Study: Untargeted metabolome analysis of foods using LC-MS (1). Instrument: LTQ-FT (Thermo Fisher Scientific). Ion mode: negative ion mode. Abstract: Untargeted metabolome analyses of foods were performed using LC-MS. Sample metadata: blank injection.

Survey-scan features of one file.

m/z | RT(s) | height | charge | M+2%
271.228 | 4234 | 5.4e2 | - | -
290.183 | 4234 | 4.8e2 | - | -
303.217 | 4234 | 4.7e2 | - | -
613.829 | 4237 | 1.3e3 | - | -
367.195 | 4237 | 7.8e2 | - | -
317.215 | 4240 | 1.1e3 | - | -
479.854 | 4240 | 1.0e3 | - | -
518.716 | 4240 | 9.2e2 | - | -
345.210 | 4240 | 7.8e2 | - | -
1104.872 | 4240 | 5.2e2 | - | -
1348.941 | 4242 | 1.4e3 | - | -
1065.995 | 4242 | 1.0e3 | - | -
414.049 | 4242 | 8.0e2 | - | -
517.224 | 4242 | 7.8e2 | - | -
558.587 | 4242 | 7.6e2 | - | -
480.816 | 4242 | 7.3e2 | - | -
690.557 | 4245 | 1.5e3 | - | -
424.966 | 4245 | 9.5e2 | - | -
394.612 | 4245 | 8.1e2 | - | -
520.090 | 4245 | 6.5e2 | - | -
357.247 | 4248 | 2.0e3 | 1 | -
613.837 | 4248 | 1.4e3 | - | -
403.252 | 4248 | 1.2e3 | - | -
502.231 | 4248 | 1.0e3 | - | -
1381.084 | 4248 | 7.9e2 | - | -
552.455 | 4248 | 7.8e2 | - | -
422.797 | 4248 | 7.6e2 | - | -
460.380 | 4248 | 6.4e2 | - | -
552.449 | 4251 | 9.6e2 | - | -
520.969 | 4251 | 6.7e2 | - | -
255.197 | 4251 | 6.0e2 | - | -
470.243 | 4254 | 8.7e2 | - | -
1109.938 | 4254 | 7.2e2 | - | -
482.858 | 4254 | 5.6e2 | - | -
304.203 | 4254 | 5.5e2 | - | -
341.252 | 4254 | 5.3e2 | - | -
363.239 | 4254 | 5.2e2 | - | -
343.231 | 4257 | 6.5e2 | - | -
450.225 | 4257 | 6.5e2 | - | -
676.602 | 4257 | 6.3e2 | - | -
1282.975 | 4257 | 5.9e2 | - | -
422.266 | 4257 | 5.3e2 | - | -
518.218 | 4259 | 6.1e2 | - | -
502.232 | 4262 | 6.7e2 | - | -
331.249 | 4265 | 1.2e3 | - | -
958.414 | 4265 | 6.5e2 | - | -
417.232 | 4268 | 7.2e2 | - | -
690.545 | 4271 | 1.4e3 | - | -
345.228 | 4271 | 1.4e3 | - | -
613.819 | 4271 | 1.3e3 | - | -
1381.054 | 4271 | 9.7e2 | - | -
552.438 | 4271 | 9.5e2 | - | -
394.600 | 4271 | 8.1e2 | - | -
843.765 | 4271 | 4.9e2 | - | -
345.210 | 4274 | 1.2e3 | - | -
563.543 | 4274 | 7.6e2 | - | -
1348.941 | 4277 | 1.4e3 | - | -
287.186 | 4277 | 6.4e2 | - | -
421.226 | 4280 | 6.3e2 | - | -
609.535 | 4280 | 6.3e2 | - | -
563.250 | 4280 | 6.1e2 | - | -
690.570 | 4282 | 9.0e2 | - | -
1381.121 | 4282 | 7.3e2 | - | -
521.095 | 4282 | 6.7e2 | - | -
285.207 | 4282 | 6.3e2 | - | -
339.236 | 4285 | 1.4e3 | - | -
304.203 | 4285 | 5.9e2 | - | -
343.267 | 4285 | 5.6e2 | - | -
690.598 | 4288 | 1.2e3 | - | -
614.045 | 4288 | 5.8e2 | - | -
552.469 | 4291 | 1.1e3 | - | -
394.622 | 4291 | 9.3e2 | - | -
960.971 | 4291 | 9.0e2 | - | -
424.976 | 4291 | 8.7e2 | - | -
558.585 | 4291 | 6.1e2 | - | -
638.068 | 4291 | 6.0e2 | - | -
325.202 | 4294 | 8.1e2 | - | -
516.852 | 4294 | 6.3e2 | - | -
354.219 | 4297 | 6.2e2 | - | -
285.207 | 4297 | 6.1e2 | - | -
251.071 | 4300 | 1.1e3 | - | -
424.961 | 4300 | 7.5e2 | - | -
963.544 | 4300 | 7.0e2 | - | -
559.453 | 4300 | 6.2e2 | - | -
515.863 | 4300 | 5.8e2 | - | -
341.215 | 4300 | 5.6e2 | - | -
460.378 | 4300 | 5.1e2 | - | -
419.247 | 4303 | 4.6e2 | - | -
1109.768 | 4306 | 1.0e3 | - | -
519.340 | 4306 | 6.0e2 | - | -
568.089 | 4306 | 5.5e2 | - | -
552.138 | 4311 | 1.3e3 | - | -
313.238 | 4311 | 9.9e2 | - | -
482.320 | 4311 | 5.7e2 | - | -
490.130 | 4314 | 7.1e2 | - | -
749.429 | 4314 | 6.1e2 | - | -
390.240 | 4314 | 5.2e2 | - | -
425.213 | 4317 | 6.7e2 | - | -
407.247 | 4317 | 6.1e2 | - | -
358.250 | 4317 | 6.1e2 | - | -
371.226 | 4320 | 2.0e3 | - | -
690.586 | 4320 | 1.2e3 | - | -
457.203 | 4320 | 8.3e2 | - | -
552.469 | 4320 | 7.0e2 | - | -
269.176 | 4323 | 8.2e2 | - | -
403.216 | 4323 | 7.3e2 | - | -
287.186 | 4323 | 5.3e2 | - | -
363.239 | 4323 | 4.9e2 | - | -
325.221 | 4323 | 4.6e2 | - | -
357.210 | 4326 | 5.5e2 | - | -
520.844 | 4326 | 4.8e2 | - | -
475.214 | 4329 | 1.0e3 | - | -
373.242 | 4329 | 9.6e2 | - | -
480.173 | 4329 | 8.2e2 | - | -
311.223 | 4329 | 7.0e2 | - | -
676.603 | 4329 | 6.6e2 | - | -
564.724 | 4329 | 6.0e2 | - | -
516.728 | 4329 | 6.0e2 | - | -
450.226 | 4329 | 5.9e2 | - | -
389.236 | 4332 | 2.0e3 | - | -
453.271 | 4332 | 7.6e2 | - | -
683.713 | 4332 | 6.2e2 | - | -
411.234 | 4332 | 5.7e2 | - | -
389.273 | 4335 | 6.6e2 | - | -
325.184 | 4335 | 4.9e2 | - | -
690.555 | 4337 | 1.5e3 | - | -
435.242 | 4337 | 1.2e3 | - | -
271.228 | 4337 | 7.8e2 | - | -
521.474 | 4337 | 5.2e2 | - | -
1348.941 | 4340 | 1.5e3 | - | -
339.236 | 4340 | 1.5e3 | - | -
329.233 | 4340 | 4.9e2 | - | -
359.262 | 4343 | 1.1e3 | - | -
1381.103 | 4343 | 9.0e2 | - | -
339.200 | 4343 | 8.3e2 | - | -
343.213 | 4343 | 6.1e2 | - | -
443.224 | 4346 | 1.4e3 | - | -
613.848 | 4346 | 1.3e3 | - | -
285.189 | 4346 | 6.4e2 | - | -
421.263 | 4349 | 1.6e3 | - | -
299.259 | 4349 | 6.3e2 | - | -
371.226 | 4352 | 2.0e3 | - | -
612.303 | 4352 | 5.8e2 | - | -
450.414 | 4352 | 4.8e2 | - | -
341.251 | 4352 | 4.8e2 | - | -
355.231 | 4355 | 9.3e2 | - | -
313.239 | 4355 | 8.4e2 | - | -
407.265 | 4355 | 7.8e2 | - | -
309.171 | 4358 | 5.8e2 | - | -
484.222 | 4358 | 4.9e2 | - | -
361.223 | 4360 | 8.8e2 | - | -
269.176 | 4360 | 8.4e2 | - | -
343.231 | 4360 | 5.4e2 | - | -
201.150 | 4363 | 6.6e2 | - | -
690.553 | 4366 | 1.5e3 | - | -
460.377 | 4366 | 6.3e2 | - | -
1166.992 | 4366 | 5.5e2 | - | -
403.252 | 4369 | 1.1e3 | - | -
394.613 | 4371 | 1.4e3 | - | -
343.267 | 4371 | 5.6e2 | - | -
373.241 | 4374 | 1.2e3 | - | -
303.218 | 4376 | 1.4e3 | - | -
251.037 | 4388 | 2.0e3 | - | -
251.090 | 4390 | 2.0e3 | - | -
251.054 | 4390 | 1.8e3 | - | -
251.742 | 4394 | 1.8e3 | - | -
251.085 | 4396 | 2.0e3 | - | -
552.434 | 4413 | 9.6e2 | - | -
285.207 | 4413 | 6.7e2 | - | -
339.236 | 4415 | 1.3e3 | - | -
394.976 | 4415 | 1.3e3 | - | -
613.827 | 4420 | 1.7e3 | - | -
359.262 | 4420 | 1.2e3 | - | -
501.134 | 4420 | 1.0e3 | - | -
920.735 | 4420 | 8.8e2 | - | -
269.176 | 4422 | 7.2e2 | - | -
1165.989 | 4425 | 1.9e3 | - | -
518.093 | 4425 | 1.2e3 | - | -
467.232 | 4425 | 9.1e2 | - | -
613.809 | 4425 | 7.8e2 | - | -
424.950 | 4425 | 7.4e2 | - | -
752.201 | 4425 | 6.5e2 | - | -
361.223 | 4428 | 7.9e2 | - | -
285.207 | 4430 | 1.1e3 | - | -
424.955 | 4430 | 9.9e2 | - | -
460.371 | 4430 | 7.4e2 | - | -
479.854 | 4433 | 1.1e3 | - | -
355.231 | 4433 | 1.1e3 | - | -
409.244 | 4433 | 6.6e2 | - | -
424.965 | 4433 | 6.1e2 | - | -
215.165 | 4436 | 7.0e2 | - | -
354.218 | 4436 | 6.8e2 | - | -
527.077 | 4436 | 6.6e2 | - | -
784.448 | 4439 | 8.2e2 | - | -
789.181 | 4439 | 7.3e2 | - | -
502.222 | 4439 | 5.8e2 | - | -
375.257 | 4441 | 1.1e3 | - | -
407.283 | 4441 | 9.8e2 | - | -
450.225 | 4441 | 7.0e2 | - | -
564.132 | 4441 | 6.9e2 | - | -
460.383 | 4441 | 6.4e2 | - | -
435.242 | 4444 | 1.2e3 | - | -
394.605 | 4444 | 1.0e3 | - | -
520.842 | 4447 | 7.5e2 | - | -
417.231 | 4447 | 7.2e2 | - | -
521.095 | 4447 | 7.1e2 | - | -
502.235 | 4447 | 6.6e2 | - | -
373.241 | 4449 | 1.3e3 | - | -
357.210 | 4449 | 5.6e2 | - | -
407.247 | 4449 | 4.9e2 | - | -
163.876 | 4449 | 4.6e2 | - | -
690.565 | 4452 | 1.6e3 | - | -
1381.095 | 4452 | 9.0e2 | - | -
1346.419 | 4452 | 8.4e2 | - | -
269.176 | 4452 | 7.1e2 | - | -
327.217 | 4452 | 6.5e2 | - | -
331.249 | 4452 | 6.3e2 | - | -
394.618 | 4455 | 8.4e2 | - | -
516.853 | 4458 | 8.3e2 | - | -
331.231 | 4458 | 7.8e2 | - | -
518.218 | 4458 | 6.9e2 | - | -
309.207 | 4458 | 6.8e2 | - | -
482.319 | 4458 | 5.9e2 | - | -
343.213 | 4458 | 5.4e2 | - | -
690.577 | 4460 | 1.5e3 | - | -
609.538 | 4460 | 7.1e2 | - | -
461.234 | 4463 | 7.1e2 | - | -
343.267 | 4463 | 6.4e2 | - | -
435.224 | 4463 | 5.0e2 | - | -
271.228 | 4466 | 1.1e3 | - | -
281.082 | 4466 | 5.9e2 | - | -
371.226 | 4469 | 2.1e3 | - | -
327.218 | 4469 | 1.1e3 | - | -
1065.995 | 4469 | 9.1e2 | - | -
559.455 | 4469 | 5.7e2 | - | -
389.236 | 4472 | 2.2e3 | - | -
285.189 | 4472 | 1.6e3 | - | -
303.218 | 4472 | 1.3e3 | - | -
613.862 | 4472 | 1.2e3 | - | -
309.171 | 4472 | 9.4e2 | - | -
227.165 | 4472 | 5.2e2 | - | -
690.589 | 4474 | 1.3e3 | - | -
285.207 | 4474 | 1.0e3 | - | -
397.255 | 4477 | 6.2e2 | - | -
460.396 | 4477 | 6.1e2 | - | -
271.191 | 4477 | 5.5e2 | - | -
411.234 | 4480 | 7.5e2 | - | -
359.262 | 4483 | 1.3e3 | - | -
481.996 | 4483 | 7.7e2 | - | -
690.566 | 4486 | 1.7e3 | - | -
424.967 | 4486 | 1.2e3 | - | -
285.189 | 4488 | 1.8e3 | - | -
613.850 | 4488 | 1.4e3 | - | -
345.228 | 4488 | 1.0e3 | - | -
394.622 | 4488 | 9.4e2 | - | -
517.472 | 4488 | 7.2e2 | - | -
563.250 | 4488 | 7.1e2 | - | -
552.466 | 4491 | 9.5e2 | - | -
424.976 | 4491 | 8.8e2 | - | -
304.199 | 4491 | 7.7e2 | - | -
552.457 | 4494 | 1.3e3 | - | -
394.615 | 4494 | 1.3e3 | - | -
789.221 | 4494 | 1.0e3 | - | -
422.797 | 4494 | 7.9e2 | - | -
480.174 | 4494 | 7.8e2 | - | -
318.218 | 4494 | 7.6e2 | - | -
564.133 | 4494 | 6.9e2 | - | -
749.429 | 4497 | 7.7e2 | - | -
1365.978 | 4497 | 7.7e2 | - | -
690.576 | 4499 | 1.5e3 | - | -
417.231 | 4499 | 8.3e2 | - | -
355.231 | 4499 | 7.9e2 | - | -
470.243 | 4499 | 7.3e2 | - | -
784.448 | 4499 | 5.8e2 | - | -
163.864 | 4502 | 4.9e2 | - | -
227.165 | 4502 | 4.8e2 | - | -
439.219 | 4505 | 8.3e2 | - | -
502.231 | 4505 | 6.6e2 | - | -
482.211 | 4505 | 5.5e2 | - | -
390.240 | 4508 | 6.2e2 | - | -
520.844 | 4508 | 5.9e2 | - | -
690.551 | 4511 | 9.7e2 | - | -
297.244 | 4511 | 6.0e2 | - | -
393.268 | 4511 | 5.9e2 | - | -
563.545 | 4514 | 8.0e2 | - | -
424.971 | 4514 | 7.5e2 | - | -
552.473 | 4516 | 9.7e2 | - | -
394.626 | 4516 | 8.3e2 | - | -
424.983 | 4516 | 7.5e2 | - | -
460.394 | 4516 | 6.8e2 | - | -
450.226 | 4516 | 6.2e2 | - | -
460.388 | 4519 | 6.3e2 | - | -
1381.110 | 4522 | 1.1e3 | - | -
311.223 | 4522 | 9.1e2 | - | -
426.968 | 4522 | 7.8e2 | - | -
403.216 | 4522 | 7.5e2 | - | -
559.453 | 4522 | 6.8e2 | - | -
325.202 | 4522 | 5.8e2 | - | -
215.165 | 4522 | 5.4e2 | - | -
502.242 | 4525 | 7.2e2 | - | -
325.220 | 4525 | 6.5e2 | - | -
385.205 | 4528 | 7.1e2 | - | -
613.822 | 4531 | 9.2e2 | - | -
552.438 | 4531 | 7.1e2 | - | -
492.126 | 4531 | 5.7e2 | - | -
359.207 | 4531 | 5.5e2 | - | -
560.170 | 4531 | 5.1e2 | - | -
394.610 | 4533 | 8.9e2 | - | -
552.451 | 4533 | 8.3e2 | - | -
460.378 | 4533 | 7.0e2 | - | -
299.204 | 4533 | 4.8e2 | - | -
163.872 | 4533 | 4.7e2 | - | -
613.832 | 4536 | 1.2e3 | - | -
283.191 | 4536 | 9.6e2 | - | -
407.265 | 4536 | 9.1e2 | - | -
518.217 | 4536 | 5.8e2 | - | -
1266.988 | 4536 | 5.2e2 | - | -
269.176 | 4539 | 6.8e2 | - | -
676.603 | 4542 | 6.4e2 | - | -
331.231 | 4542 | 4.6e2 | - | -
613.841 | 4545 | 1.6e3 | - | -
517.224 | 4545 | 6.1e2 | - | -
271.191 | 4545 | 5.8e2 | - | -
358.249 | 4548 | 7.7e2 | - | -
609.536 | 4548 | 6.5e2 | - | -
1109.270 | 4551 | 9.7e2 | - | -
552.478 | 4551 | 9.0e2 | - | -
299.205 | 4551 | 6.4e2 | - | -
329.233 | 4551 | 5.4e2 | - | -
339.200 | 4553 | 7.8e2 | - | -
613.855 | 4556 | 1.3e3 | - | -
271.228 | 4556 | 9.3e2 | - | -
527.076 | 4556 | 7.0e2 | - | -
355.231 | 4556 | 6.9e2 | - | -
354.218 | 4556 | 5.7e2 | - | -
409.244 | 4556 | 4.9e2 | - | -
394.615 | 4559 | 9.3e2 | - | -
372.229 | 4559 | 6.6e2 | - | -
391.233 | 4559 | 6.1e2 | - | -
424.960 | 4562 | 8.8e2 | - | -
407.265 | 4562 | 7.8e2 | - | -
453.253 | 4562 | 7.4e2 | - | -
490.130 | 4565 | 6.6e2 | - | -
431.184 | 4568 | 9.6e2 | - | -
313.238 | 4571 | 1.0e3 | - | -
518.093 | 4571 | 9.4e2 | - | -
343.213 | 4571 | 5.2e2 | - | -
690.553 | 4573 | 1.4e3 | - | -
407.283 | 4573 | 9.9e2 | - | -
552.457 | 4573 | 9.8e2 | - | -
449.382 | 4573 | 7.1e2 | - | -
958.409 | 4573 | 6.8e2 | - | -
215.165 | 4573 | 6.3e2 | - | -
424.954 | 4573 | 5.4e2 | - | -
620.179 | 4573 | 4.8e2 | - | -
421.263 | 4576 | 2.0e3 | - | -
367.194 | 4576 | 6.8e2 | - | -
480.922 | 4576 | 6.4e2 | - | -
241.181 | 4576 | 5.6e2 | - | -
297.243 | 4576 | 5.0e2 | - | -
318.219 | 4579 | 8.0e2 | - | -
357.210 | 4579 | 6.2e2 | - | -
229.181 | 4579 | 4.8e2 | - | -
1265.984 | 4582 | 1.8e3 | - | -
340.239 | 4582 | 5.5e2 | - | -
403.252 | 4585 | 1.2e3 | - | -
279.160 | 4585 | 6.0e2 | - | -
409.244 | 4585 | 5.7e2 | - | -
1109.210 | 4588 | 8.6e2 | - | -
1381.115 | 4588 | 8.4e2 | - | -
445.221 | 4588 | 8.0e2 | - | -
394.623 | 4588 | 7.5e2 | - | -
435.242 | 4590 | 1.2e3 | - | -
596.110 | 4590 | 5.6e2 | - | -
309.207 | 4590 | 5.2e2 | - | -
373.045 | 4593 | 1.1e3 | - | -
447.064 | 4593 | 9.8e2 | - | -
395.453 | 4593 | 5.6e2 | - | -
227.165 | 4593 | 5.3e2 | - | -
347.243 | 4593 | 4.9e2 | - | -
269.176 | 4596 | 7.3e2 | - | -
315.254 | 4596 | 6.8e2 | - | -
963.546 | 4596 | 5.5e2 | - | -
675.778 | 4596 | 4.6e2 | - | -
481.136 | 4599 | 2.1e3 | - | -
482.427 | 4599 | 1.1e3 | - | -
451.073 | 4599 | 7.8e2 | - | -
516.727 | 4599 | 7.6e2 | - | -
318.219 | 4599 | 7.4e2 | - | -
450.790 | 4599 | 6.4e2 | - | -
439.274 | 4599 | 4.6e2 | - | -
299.205 | 4602 | 8.6e2 | - | -
285.207 | 4602 | 7.4e2 | - | -
299.259 | 4602 | 7.1e2 | - | -
690.566 | 4605 | 1.3e3 | - | -
789.221 | 4605 | 8.1e2 | - | -
527.074 | 4605 | 5.9e2 | - | -
460.385 | 4605 | 5.6e2 | - | -
560.179 | 4605 | 5.5e2 | - | -
359.262 | 4608 | 1.3e3 | - | -
